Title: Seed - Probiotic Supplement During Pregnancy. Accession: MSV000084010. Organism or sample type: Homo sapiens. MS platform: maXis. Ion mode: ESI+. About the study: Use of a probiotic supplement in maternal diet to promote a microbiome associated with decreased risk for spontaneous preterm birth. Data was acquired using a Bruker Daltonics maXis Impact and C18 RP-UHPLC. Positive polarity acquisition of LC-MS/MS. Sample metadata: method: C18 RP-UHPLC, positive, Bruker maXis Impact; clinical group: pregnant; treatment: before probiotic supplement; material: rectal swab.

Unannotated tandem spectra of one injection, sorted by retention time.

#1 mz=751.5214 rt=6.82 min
{"msms": [[751.5215, 1000]]}

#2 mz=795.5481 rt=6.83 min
{"msms": [[795.5477, 1000]]}

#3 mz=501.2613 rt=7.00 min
{"msms": [[158.9824, 32], [215.0451, 233], [216.0503, 20], [271.0724, 26], [289.0817, 13], [297.0541, 15], [315.0620, 31], [327.1365, 33], [343.1311, 53], [345.1470, 63], [371.1245, 137], [372.1274, 25], [389.1344, 41], [399.1927, 98], [400.1939, 25], [401.2094, 83], [427.1893, 94], [428.1910, 25], [445.1980, 277], [446.2026, 73], [499.3592, 34], [501.2610, 1000]]}

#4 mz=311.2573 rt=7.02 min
{"msms": [[105.0341, 87], [109.0629, 41], [145.0184, 68], [149.0592, 344], [177.1256, 41], [189.0437, 59], [311.2560, 1000]]}

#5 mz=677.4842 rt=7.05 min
{"msms": [[259.1215, 5], [285.1007, 8], [303.1112, 7], [321.1226, 6], [325.1991, 18], [377.1419, 13], [395.1534, 19], [396.1566, 9], [619.4416, 6], [675.4134, 7], [675.4711, 14], [677.4846, 1000]]}

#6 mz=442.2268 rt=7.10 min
{"msms": [[159.0186, 143], [177.0294, 102], [179.0687, 905], [180.0717, 54], [231.0408, 104], [259.0354, 750], [260.0395, 42], [277.0459, 113], [287.1033, 226], [289.1193, 76], [315.0986, 900], [316.1016, 66], [333.1092, 546], [343.1659, 255], [345.1837, 76], [371.1602, 163], [389.1728, 1000], [390.1756, 125]]}

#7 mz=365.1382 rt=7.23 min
{"msms": [[105.0349, 85], [142.9397, 213], [365.1379, 1000]]}

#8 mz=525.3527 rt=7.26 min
{"msms": [[89.0607, 46], [133.0875, 29], [167.1078, 16], [177.1082, 15], [187.1100, 18], [191.1077, 11], [191.1804, 12], [209.1165, 18], [229.1187, 12], [327.1939, 10], [445.2631, 18], [489.8234, 15], [522.3478, 21], [523.3525, 26], [525.3541, 1000]]}

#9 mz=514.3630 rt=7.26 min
{"msms": [[183.1029, 91], [313.2130, 179], [329.2140, 100], [365.2453, 91], [371.2466, 121], [389.2526, 109], [393.1884, 108], [397.2712, 119], [409.1828, 207], [443.3342, 138], [447.2985, 171], [463.3200, 91], [481.3385, 94], [482.3372, 93], [487.3242, 128], [493.3353, 95], [505.3369, 205], [506.3373, 100], [511.3385, 1000], [511.8430, 347], [512.3416, 239], [514.3596, 149]]}

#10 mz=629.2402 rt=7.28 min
{"msms": [[189.0165, 20], [261.1109, 359], [262.1148, 55], [287.0907, 20], [409.1282, 288], [410.1313, 65], [507.2012, 118], [508.2075, 28], [626.3442, 41], [629.2376, 1000]]}

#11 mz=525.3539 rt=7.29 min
{"msms": [[89.0595, 38], [125.0976, 32], [133.0875, 26], [177.1117, 23], [209.1162, 39], [273.1817, 42], [327.2018, 23], [522.3077, 31], [522.3471, 28], [523.3633, 65], [525.3530, 1000]]}

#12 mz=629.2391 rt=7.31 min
{"msms": [[189.0166, 20], [243.0989, 17], [261.1113, 358], [262.1140, 47], [287.0902, 27], [409.1288, 268], [410.1330, 92], [411.1303, 15], [507.2020, 103], [508.2064, 53], [626.3392, 20], [629.2395, 1000]]}

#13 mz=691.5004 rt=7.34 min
{"msms": [[144.0784, 7], [365.1396, 9], [395.3660, 14], [670.3758, 7], [688.4617, 16], [689.3668, 21], [689.4751, 25], [691.5002, 1000]]}

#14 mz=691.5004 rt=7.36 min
{"msms": [[184.0721, 9], [233.0770, 6], [337.1031, 9], [510.2983, 5], [670.3832, 7], [670.7115, 8], [687.9151, 6], [688.4232, 7], [688.4896, 10], [689.4232, 22], [689.4871, 30], [689.7145, 6], [691.5002, 1000]]}

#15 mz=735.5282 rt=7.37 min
{"msms": [[369.2982, 7], [421.2650, 6], [449.2564, 6], [615.4310, 8], [732.4518, 16], [732.4975, 14], [733.2612, 6], [733.4503, 39], [733.5058, 22], [733.9540, 19], [735.5276, 1000]]}

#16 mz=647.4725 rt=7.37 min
{"msms": [[149.0584, 6], [337.1069, 89], [338.1112, 8], [527.3953, 9], [528.4006, 9], [644.3625, 8], [645.3465, 10], [645.4035, 27], [645.4442, 25], [645.9106, 10], [647.4738, 1000]]}

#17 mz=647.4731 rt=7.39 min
{"msms": [[337.1065, 88], [338.1129, 9], [483.3517, 7], [525.2536, 8], [527.3936, 13], [528.4012, 7], [531.2610, 13], [644.3856, 6], [644.4209, 6], [645.3534, 9], [645.4092, 22], [645.4474, 24], [647.4741, 1000]]}

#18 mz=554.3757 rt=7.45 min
{"msms": [[121.0597, 8], [133.0870, 14], [509.3000, 8], [510.2806, 15], [515.3186, 9], [551.2777, 8], [551.3709, 13], [551.8655, 8], [552.2877, 8], [552.3677, 10], [554.3754, 1000]]}

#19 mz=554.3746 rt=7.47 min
{"msms": [[327.2030, 7], [510.2846, 6], [511.2956, 6], [551.2777, 6], [551.3801, 20], [551.6364, 7], [551.8752, 6], [552.3781, 11], [554.3745, 1000]]}

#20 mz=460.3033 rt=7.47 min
{"msms": [[109.0981, 53], [457.3005, 55], [457.3521, 1000], [458.3550, 490], [460.3021, 207]]}

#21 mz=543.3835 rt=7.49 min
{"msms": [[81.0350, 318], [105.0380, 267], [117.0923, 561], [149.0627, 679], [175.1346, 808], [233.1782, 321], [313.2014, 892], [331.2085, 723], [371.2473, 314], [389.2555, 281], [445.2857, 260], [447.2968, 892], [448.2903, 270], [505.3363, 510], [540.3901, 321], [541.3386, 706], [541.3807, 1000], [543.3809, 412]]}

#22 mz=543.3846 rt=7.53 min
{"msms": [[99.0823, 380], [117.0925, 712], [149.1316, 304], [175.1322, 524], [313.1993, 408], [337.1078, 416], [371.2390, 432], [389.2555, 1000], [390.2594, 480], [445.2749, 408], [447.2915, 636], [448.2814, 316], [505.3398, 492], [541.3214, 488], [541.3744, 552], [543.3871, 844]]}

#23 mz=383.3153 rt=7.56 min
{"msms": [[111.0380, 76], [113.0127, 28], [129.0471, 59], [159.1181, 30], [363.3155, 49], [381.3340, 308], [383.3151, 1000]]}

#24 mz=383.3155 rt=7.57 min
{"msms": [[95.0065, 24], [111.0378, 95], [127.0298, 24], [129.0484, 64], [145.0421, 36], [363.3261, 43], [365.3115, 37], [381.3337, 266], [383.3156, 1000]]}

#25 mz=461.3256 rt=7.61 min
{"msms": [[163.1496, 31], [173.1331, 29], [203.1060, 30], [383.3144, 169], [384.3198, 49], [441.3430, 25], [458.3581, 177], [459.3553, 44], [461.3268, 1000]]}

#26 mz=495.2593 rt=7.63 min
{"msms": [[379.2596, 31], [383.1312, 73], [439.1970, 326], [440.2031, 38], [441.2166, 48], [477.3343, 31], [493.3328, 625], [495.2589, 1000]]}

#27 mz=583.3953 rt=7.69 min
{"msms": [[95.0877, 6], [365.1359, 7], [521.2831, 7], [558.0200, 6], [580.4003, 9], [581.2924, 20], [581.3831, 23], [583.3954, 1000]]}

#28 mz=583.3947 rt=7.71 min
{"msms": [[89.0605, 7], [337.1125, 6], [580.3828, 9], [581.2900, 8], [581.3948, 12], [583.3952, 1000]]}

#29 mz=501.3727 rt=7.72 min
{"msms": [[167.0338, 621], [377.1924, 531], [441.2142, 650], [442.2169, 875], [498.2816, 1000], [498.3639, 559], [499.3524, 983]]}

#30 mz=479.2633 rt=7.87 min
{"msms": [[311.0741, 45], [367.1354, 116], [423.2005, 377], [424.2008, 61], [425.2137, 40], [476.3325, 37], [477.3285, 135], [479.2635, 1000]]}

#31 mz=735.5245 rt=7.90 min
{"msms": [[337.1057, 6], [365.1464, 6], [731.9503, 12], [732.4963, 10], [733.5005, 19], [735.5269, 1000]]}

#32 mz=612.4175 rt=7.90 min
{"msms": [[167.1098, 14], [179.0627, 12], [609.3398, 117], [609.8521, 21], [610.3061, 12], [610.3531, 80], [612.4150, 1000]]}

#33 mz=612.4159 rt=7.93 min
{"msms": [[167.0696, 9], [177.0263, 6], [179.0691, 15], [209.0567, 6], [259.0343, 18], [269.1355, 25], [283.2637, 22], [284.2693, 10], [315.0970, 41], [317.1745, 11], [331.0945, 8], [389.1743, 12], [515.2320, 6], [543.2354, 8], [561.2449, 14], [609.3367, 73], [609.4347, 13], [610.3530, 35], [610.4223, 13], [612.4163, 1000]]}

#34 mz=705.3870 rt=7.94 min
{"msms": [[177.1166, 17], [243.1003, 18], [337.1031, 18], [365.1383, 82], [366.1428, 26], [585.4299, 27], [702.4646, 34], [702.9526, 20], [703.4503, 49], [703.4824, 60], [705.3884, 1000]]}

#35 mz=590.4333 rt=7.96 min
{"msms": [[209.0566, 42], [587.4157, 1000], [588.4189, 334]]}

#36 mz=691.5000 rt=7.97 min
{"msms": [[233.0791, 62], [337.1074, 61], [359.2182, 85], [365.1363, 49], [403.1507, 100], [688.4585, 109], [689.3599, 314], [689.4089, 118], [689.4724, 217], [691.4973, 1000]]}

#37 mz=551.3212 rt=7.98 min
{"msms": [[295.1959, 8], [313.2085, 13], [331.2185, 7], [393.1871, 9], [394.1911, 8], [421.1883, 12], [449.2520, 104], [450.2562, 24], [451.2685, 43], [452.2740, 12], [477.2479, 105], [478.2526, 32], [479.2544, 8], [493.2457, 18], [494.2473, 5], [495.2574, 49], [496.2643, 7], [549.3066, 58], [549.3742, 15], [551.3215, 1000]]}

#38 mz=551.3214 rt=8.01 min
{"msms": [[393.1915, 15], [395.2065, 8], [421.1843, 25], [449.2542, 131], [450.2570, 36], [451.2698, 61], [452.2693, 19], [477.2484, 115], [478.2510, 33], [479.2542, 8], [493.2466, 10], [495.2605, 52], [496.2635, 10], [549.3049, 29], [551.3212, 1000]]}

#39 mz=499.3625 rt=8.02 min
{"msms": [[143.0689, 23], [479.3440, 25], [496.3645, 46], [497.3665, 61], [499.3609, 1000]]}

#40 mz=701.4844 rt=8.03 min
{"msms": [[185.1110, 7], [511.2238, 6], [698.4243, 7], [699.3681, 7], [699.4039, 15], [699.4575, 13], [699.4968, 20], [699.7269, 6], [701.4845, 1000]]}

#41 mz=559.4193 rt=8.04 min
{"msms": [[520.3016, 23], [557.4072, 43], [559.4185, 1000]]}

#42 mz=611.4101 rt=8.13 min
{"msms": [[135.0825, 38], [327.2300, 85], [553.2590, 47], [608.3268, 73], [608.3944, 41], [609.3401, 859], [611.4099, 1000]]}

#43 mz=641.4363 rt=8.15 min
{"msms": [[117.0936, 11], [638.4280, 8], [639.3232, 8], [639.3631, 8], [639.4149, 8], [639.4590, 11], [639.8853, 7], [641.4364, 1000]]}

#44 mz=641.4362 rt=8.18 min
{"msms": [[305.1617, 6], [325.1950, 7], [337.1093, 5], [639.4088, 7], [639.4563, 7], [641.4365, 1000]]}

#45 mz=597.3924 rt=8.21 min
{"msms": [[213.1099, 25], [261.1325, 59], [452.8035, 22], [539.2824, 27], [574.3832, 55], [574.8912, 97], [575.3932, 44], [594.3956, 25], [595.3122, 25], [595.3519, 58], [595.4294, 24], [597.3906, 1000]]}

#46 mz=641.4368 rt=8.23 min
{"msms": [[639.3849, 9], [641.4365, 1000]]}

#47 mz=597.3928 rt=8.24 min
{"msms": [[261.1327, 31], [337.1096, 26], [574.3868, 95], [574.8824, 38], [575.3978, 24], [594.3672, 26], [595.3536, 33], [595.4292, 30], [597.3926, 1000]]}

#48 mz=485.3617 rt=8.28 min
{"msms": [[219.1435, 42], [226.7673, 49], [482.3796, 40], [483.3773, 86], [485.3601, 1000]]}

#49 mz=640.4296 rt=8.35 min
{"msms": [[283.2667, 23], [637.3913, 30], [638.3629, 21], [640.4294, 1000]]}

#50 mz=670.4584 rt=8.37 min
{"msms": [[117.0902, 13], [365.1405, 21], [640.4342, 12], [667.0854, 19], [667.4039, 28], [667.4425, 22], [667.5123, 12], [667.7576, 11], [668.4049, 15], [670.4553, 1000]]}

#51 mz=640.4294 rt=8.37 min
{"msms": [[149.0963, 30], [317.1752, 28], [325.2003, 53], [337.1017, 68], [437.2657, 30], [590.9140, 27], [637.3640, 43], [637.4125, 56], [637.4554, 45], [637.5056, 35], [638.5118, 30], [640.4285, 1000]]}

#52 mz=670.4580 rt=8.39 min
{"msms": [[145.1232, 10], [225.1084, 5], [337.1060, 9], [365.1403, 6], [663.7190, 5], [667.0746, 9], [667.4149, 17], [667.5077, 16], [668.4360, 7], [668.5097, 8], [670.4576, 1000]]}

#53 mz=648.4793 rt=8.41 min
{"msms": [[108.0857, 48], [115.0750, 45], [117.0937, 134], [137.1054, 55], [175.1322, 59], [337.1060, 1000], [338.1068, 205], [645.4218, 66], [645.4937, 87], [646.4294, 43], [646.5079, 58]]}

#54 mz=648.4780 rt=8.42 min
{"msms": [[87.0447, 153], [99.0795, 59], [108.0867, 124], [115.0747, 74], [117.0906, 129], [137.1060, 48], [175.1337, 51], [233.1772, 65], [337.1067, 1000], [338.1117, 126], [645.4003, 70], [645.4869, 99], [646.4115, 48]]}

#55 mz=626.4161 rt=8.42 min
{"msms": [[478.9954, 40], [541.0109, 105], [603.4118, 47], [623.0355, 1000], [624.0367, 238], [626.4162, 458]]}

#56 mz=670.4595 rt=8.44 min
{"msms": [[407.2056, 33], [408.2079, 6], [617.3119, 7], [667.0823, 8], [667.4324, 5], [670.4605, 1000]]}

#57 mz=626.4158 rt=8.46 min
{"msms": [[478.9977, 53], [541.0114, 102], [559.0242, 43], [623.0374, 1000], [624.0368, 256], [626.4156, 546]]}

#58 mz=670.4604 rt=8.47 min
{"msms": [[407.2076, 33], [617.3090, 5], [667.0897, 7], [667.4286, 9], [670.4600, 1000]]}

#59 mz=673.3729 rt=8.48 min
{"msms": [[407.2063, 81], [670.4592, 1000], [670.9610, 848], [671.4626, 380], [673.3746, 171]]}

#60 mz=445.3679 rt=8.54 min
{"msms": [[95.0853, 62], [107.0870, 55], [109.1013, 82], [147.1178, 63], [150.1001, 54], [161.1302, 58], [163.1469, 85], [189.0926, 63], [189.1652, 116], [215.1790, 65], [229.1991, 56], [233.1889, 99], [288.2438, 92], [442.3771, 1000], [443.3405, 134], [443.3813, 305]]}

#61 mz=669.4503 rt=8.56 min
{"msms": [[137.0078, 13], [169.0128, 14], [197.0076, 44], [215.0183, 25], [345.1552, 14], [365.1355, 17], [387.2458, 16], [619.4025, 17], [628.3816, 13], [652.4007, 14], [666.4590, 18], [666.7527, 40], [667.0843, 65], [667.4269, 48], [667.4949, 44], [667.9464, 15], [669.4497, 1000]]}

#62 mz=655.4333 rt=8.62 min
{"msms": [[337.1062, 92], [338.1081, 79], [339.1090, 18], [632.4393, 44], [632.9253, 44], [633.4180, 24], [652.0693, 16], [652.4099, 42], [653.4395, 39], [655.4328, 1000]]}

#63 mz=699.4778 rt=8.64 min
{"msms": [[698.4663, 9], [699.4786, 1000]]}
